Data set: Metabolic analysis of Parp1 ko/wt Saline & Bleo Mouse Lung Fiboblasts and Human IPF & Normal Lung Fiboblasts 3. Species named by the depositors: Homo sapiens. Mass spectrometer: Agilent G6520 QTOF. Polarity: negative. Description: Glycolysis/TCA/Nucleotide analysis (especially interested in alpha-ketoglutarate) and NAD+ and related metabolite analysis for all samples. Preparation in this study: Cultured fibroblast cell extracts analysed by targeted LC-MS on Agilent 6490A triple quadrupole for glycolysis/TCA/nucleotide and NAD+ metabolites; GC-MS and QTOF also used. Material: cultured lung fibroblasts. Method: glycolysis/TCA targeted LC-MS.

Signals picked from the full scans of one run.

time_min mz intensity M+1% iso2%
26.90 197.806 8.0e2 - -
26.90 162.838 5.9e2 - -
26.91 257.817 9.1e2 - -
26.91 857.973 8.6e2 - -
26.91 909.054 6.2e2 - -
26.93 882.026 6.8e2 - -
26.93 195.811 6.3e2 - -
26.93 635.359 5.7e2 - -
26.93 211.935 4.5e2 - -
26.95 314.908 9.4e2 - -
26.95 1063.020 8.9e2 - -
26.95 337.895 5.3e2 - -
26.95 274.048 4.8e2 - -
26.95 982.394 4.8e2 - -
26.96 866.000 6.1e2 - -
26.96 174.060 5.2e2 - -
26.98 116.968 8.8e2 - -
26.98 248.043 7.5e2 - -
26.98 472.246 4.6e2 - -
26.98 192.069 4.5e2 - -
27.00 999.018 4.5e2 - -
27.01 416.270 5.5e2 - -
27.03 661.369 6.7e2 - -
27.03 325.017 6.6e2 - -
27.03 219.845 6.3e2 - -
27.03 209.067 6.3e2 - -
27.03 276.931 6.1e2 - -
27.05 262.062 5.6e2 - -
27.05 293.176 4.8e2 - -
27.06 1063.014 6.9e2 - -
27.06 513.296 6.7e2 - -
27.06 314.905 6.7e2 - -
27.08 256.238 9.3e2 - -
27.08 755.983 7.7e2 - -
27.08 186.974 7.2e2 - -
27.08 176.985 5.5e2 - -
27.08 1046.002 5.0e2 - -
27.10 489.278 9.3e2 - -
27.10 281.244 9.0e2 - -
27.10 635.352 7.7e2 - -
27.10 143.107 6.7e2 - -
27.10 501.260 6.0e2 - -
27.11 607.382 6.0e2 - -
27.11 325.015 5.9e2 - -
27.11 297.820 4.7e2 - -
27.11 253.020 4.5e2 - -
27.13 470.251 7.6e2 - -
27.13 515.280 6.5e2 - -
27.13 171.101 5.2e2 - -
27.13 472.247 5.1e2 - -
27.13 329.922 5.1e2 - -
27.15 177.042 5.8e2 - -
27.15 488.282 5.8e2 - -
27.15 416.264 5.2e2 - -
27.15 195.807 4.5e2 - -
27.16 271.157 8.1e2 - -
27.16 1162.195 5.3e2 - -
27.16 339.026 5.1e2 - -
27.16 297.241 4.7e2 - -
27.18 503.275 7.0e2 - -
27.18 497.287 6.6e2 - -
27.18 416.271 5.3e2 - -
27.18 430.969 5.1e2 - -
27.20 285.045 4.6e2 - -
27.21 661.370 7.4e2 - -
27.21 299.002 7.2e2 - -
27.21 214.911 5.7e2 - -
27.21 882.014 5.6e2 - -
27.21 194.903 4.7e2 - -
27.23 227.201 9.4e2 - -
27.23 309.176 6.3e2 - -
27.23 221.843 5.5e2 - -
27.23 423.091 5.0e2 - -
27.25 282.249 4.6e2 - -
27.26 248.044 9.2e2 - -
27.26 294.178 5.6e2 - -
27.28 635.360 6.8e2 - -
27.28 461.293 5.8e2 - -
27.28 116.074 4.8e2 - -
27.28 274.054 4.6e2 - -
27.30 259.917 6.7e2 - -
27.30 663.346 6.2e2 - -
27.31 236.177 7.6e2 - -
27.31 437.266 5.4e2 - -
27.31 968.993 4.9e2 - -
27.31 152.938 4.4e2 - -
27.33 325.012 6.9e2 - -
27.33 866.008 5.3e2 - -
27.33 183.006 5.0e2 - -
27.33 693.969 4.9e2 - -
27.33 279.233 4.6e2 - -
27.35 515.287 7.3e2 - -
27.35 115.077 6.9e2 - -
27.36 223.019 7.2e2 - -
27.36 311.906 4.8e2 - -
27.38 269.246 5.7e2 - -
27.38 494.967 4.5e2 - -
27.40 444.238 7.2e2 - -
27.40 339.032 6.0e2 - -
27.40 174.056 6.0e2 - -
27.40 171.099 5.1e2 - -
27.41 263.049 7.3e2 - -
27.41 999.022 4.8e2 - -
27.41 192.958 4.5e2 - -
27.43 214.913 5.7e2 - -
27.43 331.916 5.2e2 - -
27.44 1063.025 6.5e2 - -
27.44 219.845 6.1e2 - -
27.44 310.899 5.0e2 - -
27.44 195.031 4.5e2 - -
27.46 305.019 8.3e2 - -
27.46 635.355 6.4e2 - -
27.46 314.906 6.1e2 - -
27.46 259.921 5.2e2 - -
27.46 897.013 4.7e2 - -
27.46 136.892 4.6e2 - -
27.46 994.020 4.5e2 - -
27.48 728.993 8.5e2 - -
27.48 1177.235 7.2e2 - -
27.49 785.973 5.2e2 - -
27.51 287.912 6.4e2 - -
27.51 255.376 4.8e2 - -
27.51 129.088 4.4e2 - -
27.53 257.819 9.0e2 - -
27.53 515.283 4.9e2 - -
27.53 1032.003 4.5e2 - -
27.54 253.216 1.0e3 - -
27.54 174.058 6.0e2 - -
27.54 444.243 5.4e2 - -
27.54 313.907 4.9e2 - -
27.56 263.054 7.9e2 - -
27.56 501.262 5.0e2 - -
27.58 248.047 7.4e2 - -
27.58 470.256 6.6e2 - -
27.58 269.244 6.6e2 - -
27.58 253.020 6.2e2 - -
27.59 116.071 6.7e2 - -
27.59 271.085 5.9e2 - -
27.59 262.063 5.0e2 - -
27.61 279.232 5.3e2 - -
27.61 503.270 5.1e2 - -
27.61 280.978 5.0e2 - -
27.61 113.023 4.5e2 - -
27.63 211.931 5.5e2 - -
27.64 311.910 4.6e2 - -
27.66 212.927 5.6e2 - -
27.66 423.087 5.2e2 - -
27.66 186.976 4.7e2 - -
27.68 755.983 1.0e3 - -
27.68 233.923 8.9e2 - -
27.68 1034.989 7.0e2 - -
27.68 339.029 7.0e2 - -
27.68 387.021 6.9e2 - -
27.68 1010.024 6.6e2 - -
27.68 470.253 6.0e2 - -
27.68 129.091 5.9e2 - -
27.68 380.989 5.7e2 - -
27.68 969.009 5.4e2 - -
27.69 208.073 1.0e3 - -
27.69 325.018 7.8e2 - -
27.69 113.019 5.1e2 - -
27.71 156.946 8.2e2 - -
27.71 259.919 6.4e2 - -
27.73 299.006 9.2e2 - -
27.74 249.156 6.8e2 - -
27.74 364.888 6.7e2 - -
27.74 130.087 6.3e2 - -
27.74 366.887 4.9e2 - -
27.76 423.091 6.9e2 - -
27.76 174.059 6.2e2 - -
27.76 663.358 5.4e2 - -
27.76 310.900 5.1e2 - -
27.76 435.087 4.6e2 - -
27.78 236.175 8.0e2 - -
27.78 1046.002 5.8e2 - -
27.78 150.935 4.6e2 - -
27.79 1005.972 9.1e2 - -
27.79 332.915 6.3e2 - -
27.81 177.037 7.0e2 - -
27.83 897.017 7.1e2 - -
27.83 785.978 7.0e2 - -
27.83 347.014 6.1e2 - -
27.83 305.248 5.8e2 - -
27.83 968.992 5.2e2 - -
27.83 195.029 4.8e2 - -
27.83 255.378 4.6e2 - -
27.84 297.151 5.5e2 - -
27.86 199.169 8.8e2 - -
27.89 299.000 9.6e2 - -
27.89 309.175 8.1e2 - -
27.89 489.276 6.1e2 - -
27.89 433.297 5.0e2 - -
27.91 183.006 6.8e2 - -
27.91 339.026 5.9e2 - -
27.91 271.084 5.0e2 - -
27.91 211.062 4.9e2 - -
27.93 225.078 5.9e2 - -
27.93 223.018 5.5e2 - -
27.93 294.181 4.8e2 - -
27.93 151.049 4.8e2 - -
